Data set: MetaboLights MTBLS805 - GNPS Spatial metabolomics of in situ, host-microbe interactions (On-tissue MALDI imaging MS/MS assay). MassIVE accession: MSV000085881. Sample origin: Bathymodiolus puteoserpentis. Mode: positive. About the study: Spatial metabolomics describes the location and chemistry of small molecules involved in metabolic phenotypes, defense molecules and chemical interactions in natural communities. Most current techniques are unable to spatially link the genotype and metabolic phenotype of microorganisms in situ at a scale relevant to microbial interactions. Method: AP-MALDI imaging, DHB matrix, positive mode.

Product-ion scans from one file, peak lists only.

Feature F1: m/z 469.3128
m/z|INTENSITY
469.312|100
462.060|5
449.448|6
408.797|6
334.005|21
332.997|9
332.790|6
302.356|6
272.281|6
197.990|20
196.982|7
189.825|6
135.043|6
100.852|6

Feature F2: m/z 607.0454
m/z|INTENSITY
607.045|41
570.478|6
561.054|6
518.034|6
504.742|6
471.029|99
434.493|6
336.016|6
335.013|100
334.005|8
305.952|6
198.998|30
180.141|5
154.190|6

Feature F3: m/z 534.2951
m/z|INTENSITY
534.294|100
504.129|2
487.200|2
475.221|32
474.209|2
432.122|2
401.923|2
333.345|2
280.084|2
274.148|2
235.748|2
188.203|2
113.072|2
104.108|53

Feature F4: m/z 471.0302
m/z|INTENSITY
471.029|60
431.486|2
402.374|2
355.342|2
335.013|100
334.006|3
332.191|2
331.997|3
329.011|2
234.153|2
208.265|2
198.998|46
198.959|2
197.990|3

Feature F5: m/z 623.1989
m/z|INTENSITY
590.866|4
514.251|4
488.006|4
487.003|48
412.214|4
385.840|4
374.980|5
351.990|4
350.987|100
293.732|4
276.838|4
268.812|4
238.208|6
214.972|15

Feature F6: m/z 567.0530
m/z|INTENSITY
567.053|67
559.422|4
519.553|5
512.698|4
503.424|4
432.039|5
431.036|100
331.058|4
295.021|16
251.031|4
244.252|4
182.069|4
159.006|8
101.025|4

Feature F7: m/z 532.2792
m/z|INTENSITY
532.279|100
503.980|6
491.084|6
473.226|6
473.206|7
383.020|6
233.847|6
194.766|6
173.098|6
172.828|6
137.895|6
112.130|6
104.108|42
102.135|6

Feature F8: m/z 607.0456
m/z|INTENSITY
607.044|98
570.015|7
569.986|6
491.249|6
471.029|100
433.317|6
408.281|6
398.445|6
335.013|73
327.722|5
284.085|6
221.944|6
198.998|24
125.832|5

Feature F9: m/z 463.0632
m/z|INTENSITY
463.063|100
355.172|5
345.991|5
338.002|5
327.047|31
326.039|6
313.031|17
304.239|5
269.241|6
218.987|5
192.222|5
180.886|5
173.021|22
159.006|21

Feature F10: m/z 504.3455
m/z|INTENSITY
504.344|100
491.277|4
462.267|4
458.413|4
445.268|27
445.260|4
445.232|4
444.255|5
412.665|4
404.699|5
378.114|4
240.075|4
104.108|8
100.881|4

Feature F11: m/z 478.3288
m/z|INTENSITY
478.328|100
463.158|2
461.083|2
419.255|10
396.918|3
395.740|3
374.716|3
355.802|3
333.400|2
318.703|3
291.985|2
206.055|8
163.016|4
125.000|3

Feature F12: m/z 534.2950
m/z|INTENSITY
534.295|65
480.395|6
475.221|50
453.891|6
393.151|5
298.031|6
237.837|6
226.245|6
210.814|6
190.135|6
170.056|5
168.801|7
158.076|5
104.108|100

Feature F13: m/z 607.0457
m/z|INTENSITY
607.045|100
593.808|3
580.284|3
575.854|3
559.725|3
531.797|3
492.186|3
471.029|42
373.113|3
342.791|3
335.013|31
302.308|3
198.998|6
105.071|3

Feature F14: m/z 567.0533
m/z|INTENSITY
567.053|39
550.685|6
453.293|5
431.037|100
383.067|5
342.270|6
311.000|6
295.021|35
292.693|5
263.894|6
230.787|5
182.029|6
159.005|37
125.104|6

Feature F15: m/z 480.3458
m/z|INTENSITY
480.344|100
456.172|5
430.121|5
401.788|5
373.672|5
373.311|5
368.847|5
366.832|5
298.054|5
287.278|5
248.862|6
240.908|5
155.918|5
104.108|55

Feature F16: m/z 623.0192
m/z|INTENSITY
623.019|100
600.754|7
599.751|7
577.406|7
570.218|7
487.003|59
465.011|7
401.115|7
358.309|7
350.987|12
238.208|9
223.221|6
195.870|7
109.876|7

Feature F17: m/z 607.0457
m/z|INTENSITY
607.045|77
598.735|6
570.124|7
491.291|6
472.032|6
471.110|6
471.029|88
446.762|5
399.321|6
388.254|6
349.195|6
335.013|100
198.998|23
197.990|10

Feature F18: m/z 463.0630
m/z|INTENSITY
463.063|100
424.382|7
399.942|6
394.435|6
390.285|7
327.047|43
313.031|8
295.021|9
260.959|7
253.115|6
222.944|6
173.021|26
159.006|30
116.982|6

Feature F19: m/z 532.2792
m/z|INTENSITY
532.278|100
497.302|5
484.026|5
473.205|26
431.713|5
425.098|5
406.788|5
404.387|5
334.255|5
269.963|5
158.898|5
158.036|5
121.987|6
104.108|42

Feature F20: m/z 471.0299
m/z|INTENSITY
471.029|29
447.236|4
362.970|4
336.016|4
335.013|80
334.005|5
310.262|4
296.961|4
242.164|5
206.153|5
198.998|100
197.990|6
191.871|5
125.924|5

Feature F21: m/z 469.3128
m/z|INTENSITY
469.312|100
450.807|6
428.032|6
373.993|6
355.989|6
334.005|7
332.997|7
275.179|6
272.012|6
198.998|12
197.990|20
196.982|13
187.221|6
114.059|6

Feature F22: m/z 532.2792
m/z|INTENSITY
532.279|100
483.236|3
473.206|46
415.901|3
289.154|3
244.971|3
199.901|3
187.054|3
165.887|3
118.961|3
117.836|3
112.125|3
112.081|4
104.108|73

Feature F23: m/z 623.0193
m/z|INTENSITY
623.019|100
620.649|7
568.823|5
559.326|7
541.262|6
524.377|5
491.263|7
487.003|53
445.109|6
434.301|6
377.729|8
350.987|73
238.208|7
129.134|6

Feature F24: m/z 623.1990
m/z|INTENSITY
562.417|7
543.436|7
488.006|24
487.003|100
474.410|7
412.850|7
350.987|70
248.289|6
238.207|7
216.815|7
214.972|7
165.951|7
156.810|6
154.132|6

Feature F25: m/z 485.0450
m/z|INTENSITY
485.045|100
473.552|6
425.671|7
365.333|6
350.987|7
349.029|43
335.013|36
270.856|6
263.116|7
249.135|6
213.013|23
198.998|25
195.905|6
150.907|7

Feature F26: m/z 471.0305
m/z|INTENSITY
471.029|20
422.179|2
373.821|2
350.353|2
342.099|2
336.017|3
335.013|100
334.006|3
292.858|2
200.001|3
198.998|86
197.990|8
126.135|2
120.896|2

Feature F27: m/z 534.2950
m/z|INTENSITY
534.295|100
475.221|23
474.209|2
469.914|1
426.018|1
389.939|1
371.714|1
353.082|1
337.280|1
322.349|1
302.342|1
213.891|1
162.956|1
104.108|35

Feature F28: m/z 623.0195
m/z|INTENSITY
623.019|40
586.823|5
586.192|6
494.347|5
488.006|6
487.003|65
434.715|5
394.114|5
351.990|6
350.987|100
238.219|7
214.972|32
213.964|5
175.958|6

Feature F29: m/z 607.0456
m/z|INTENSITY
607.045|100
569.684|4
472.032|4
471.029|36
470.021|6
458.180|4
436.480|4
405.074|3
399.214|4
335.013|28
307.891|4
259.738|3
198.998|4
128.128|3

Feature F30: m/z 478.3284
m/z|INTENSITY
478.328|100
464.978|3
403.391|3
333.278|3
332.015|3
292.119|3
292.091|3
280.786|3
198.931|3
179.939|3
173.021|3
163.016|3
125.000|3
102.130|3
